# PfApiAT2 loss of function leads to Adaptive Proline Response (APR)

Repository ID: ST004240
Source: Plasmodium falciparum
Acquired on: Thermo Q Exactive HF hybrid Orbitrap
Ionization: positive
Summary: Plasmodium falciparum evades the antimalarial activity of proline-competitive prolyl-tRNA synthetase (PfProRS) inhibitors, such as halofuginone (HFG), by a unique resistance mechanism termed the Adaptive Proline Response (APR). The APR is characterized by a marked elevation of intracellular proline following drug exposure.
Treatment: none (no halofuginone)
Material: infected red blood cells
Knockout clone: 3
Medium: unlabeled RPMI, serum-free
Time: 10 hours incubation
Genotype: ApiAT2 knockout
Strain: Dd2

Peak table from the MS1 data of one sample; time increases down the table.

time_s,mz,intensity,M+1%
445,90.979,1.1e6,-
445,158.958,6.4e5,-
445,226.963,1.6e6,-
446,362.916,5.9e5,-
446,129.139,3.3e5,-
446,90.974,6.8e5,-
446,124.073,2.4e5,-
447,90.973,3.4e5,-
447,203.223,8.3e5,15
447,226.966,5.8e5,-
447,90.974,5.9e5,-
448,129.139,3.0e5,-
450,104.107,2.5e5,-
450,594.836,5.6e5,-
450,662.823,4.0e5,-
450,730.810,3.6e5,-
450,186.213,3.3e5,-
451,526.849,7.7e5,7
451,798.797,2.7e5,-
451,436.879,8.0e5,-
451,72.081,7.8e5,-
451,458.861,7.2e5,-
451,390.873,1.1e6,-
451,368.891,5.2e5,-
451,504.867,4.9e5,-
451,283.126,2.5e5,-
451,80.131,5.3e5,-
451,261.144,4.1e5,12
451,186.912,3.3e5,-
452,72.081,1.6e6,-
452,578.820,2.7e5,-
452,510.833,4.2e5,-
452,725.518,2.9e5,47
452,202.180,2.4e5,-
452,712.375,2.3e5,40
452,145.108,2.1e5,-
452,442.845,7.5e5,-
452,306.075,7.3e5,-
452,83.060,7.2e5,-
452,162.050,3.5e5,-
452,242.925,2.3e5,-
452,278.922,2.3e5,-
452,728.407,2.3e5,-
452,793.504,2.2e5,-
452,374.857,1.3e6,-
452,173.078,2.4e5,-
452,584.786,2.1e5,-
453,306.870,1.4e6,-
453,352.876,8.9e5,-
453,426.829,7.3e5,-
453,516.799,2.8e5,-
453,494.817,2.5e5,-
453,72.081,1.6e6,6
453,404.847,1.4e6,-
453,448.811,2.7e5,-
453,546.788,2.6e5,-
453,118.123,1.1e6,-
453,146.980,9.4e5,-
453,524.806,3.6e5,-
454,183.975,7.3e5,-
454,247.128,4.1e5,10
454,230.140,4.7e5,-
454,229.154,3.4e5,-
454,118.086,9.4e5,7
454,232.129,2.3e5,-
455,157.097,1.2e6,9
455,502.824,1.2e6,-
455,244.896,1.0e6,-
455,393.018,4.3e5,17
455,240.925,3.7e5,-
455,638.438,3.4e5,36
455,360.883,2.6e5,-
455,371.036,1.5e6,11
455,146.980,1.3e6,-
455,124.087,8.5e5,-
455,147.076,7.6e5,-
455,622.782,5.8e5,-
455,742.741,2.7e5,-
455,349.054,1.3e6,-
455,186.214,4.5e5,-
455,132.102,4.4e5,-
455,288.289,4.1e5,-
455,98.984,3.3e5,-
455,490.995,2.8e5,-
455,203.220,2.4e5,-
456,146.980,1.4e6,-
456,137.046,1.1e6,-
456,124.087,1.0e6,8
456,186.213,4.9e5,-
456,600.801,2.8e5,-
456,150.112,8.2e5,10
456,83.060,6.7e5,-
456,186.230,4.2e5,-
457,101.071,2.6e5,-
457,187.218,2.5e5,-
457,86.060,5.6e5,-
457,214.079,2.9e5,-
457,87.044,8.1e5,-
457,83.060,7.4e5,-
457,199.144,2.6e5,-
457,225.134,2.2e5,-
458,121.966,4.1e5,-
458,72.081,2.1e5,-
458,134.117,4.3e5,-
458,110.097,7.7e5,9
458,186.213,5.9e5,-
458,186.214,4.3e5,-
459,83.060,9.9e5,5
461,102.128,7.9e5,-
461,118.065,7.0e5,-
461,148.034,6.2e5,-
461,300.862,7.2e5,-
461,278.880,1.6e6,-
461,248.891,8.0e5,-
461,398.839,6.3e5,-
461,522.355,3.5e5,22
461,182.902,3.4e5,-
461,260.870,2.7e5,-
461,106.086,2.7e5,-
461,420.821,2.3e5,-
461,322.844,2.1e5,-
461,242.925,8.0e5,-
461,160.920,3.0e5,-
461,338.818,2.1e5,-
462,124.923,7.0e5,-
462,414.813,3.6e5,-
462,552.262,2.3e5,21
462,560.311,9.8e5,30
462,316.836,5.8e5,-
462,106.951,4.7e5,-
462,164.008,4.2e5,-
462,174.938,3.0e5,-
462,179.982,1.0e6,-
462,294.854,8.8e5,-
462,518.300,5.3e5,28
462,332.852,3.2e5,-
462,354.792,2.2e5,-
463,198.876,1.1e6,-
463,264.865,8.7e5,-
463,332.810,5.8e5,-
463,310.828,5.4e5,-
463,480.344,2.3e5,22
463,438.753,2.2e5,-
463,229.980,2.2e5,-
463,192.024,2.1e5,-
463,348.826,5.8e5,-
463,123.928,2.7e5,-
463,370.766,2.2e5,-
464,280.839,1.3e6,-
464,252.045,1.4e6,11
464,276.871,1.3e6,5
464,176.894,1.3e6,-
464,296.813,1.0e6,-
464,364.800,9.6e5,-
464,207.998,9.4e5,6
464,380.774,8.3e5,-
464,345.889,6.5e5,7
464,562.326,5.6e5,30
464,448.761,5.2e5,-
464,526.757,5.1e5,-
464,84.044,4.0e5,-
464,510.783,3.2e5,-
464,360.832,2.5e5,-
464,532.723,2.2e5,-
464,386.740,2.2e5,-
464,313.941,2.2e5,-
465,261.928,1.5e6,5
465,245.954,9.9e5,7
465,358.834,7.4e5,-
465,442.795,6.9e5,-
465,458.769,5.7e5,6
465,329.915,5.6e5,7
465,102.055,4.2e5,-
465,542.731,3.8e5,-
465,348.784,3.8e5,-
465,374.808,3.3e5,-
465,298.811,3.0e5,-
465,366.798,2.9e5,-
465,282.837,2.7e5,-
465,444.793,2.6e5,-
465,402.756,2.4e5,-
465,382.772,3.0e5,-
465,426.821,4.3e5,-
465,528.755,2.4e5,-
465,544.729,2.1e5,-
466,195.977,4.8e5,-
466,432.787,2.9e5,-
466,464.735,2.4e5,-
466,460.767,2.2e5,-
466,275.876,2.1e5,-
466,201.089,3.0e5,-
466,120.066,3.6e5,-
467,285.334,4.0e5,-
467,342.860,4.0e5,-
467,260.897,3.2e5,-
467,156.042,2.7e5,-
467,386.782,2.2e5,-
467,112.896,2.1e5,-
468,215.139,8.2e5,10
468,102.128,5.8e5,-
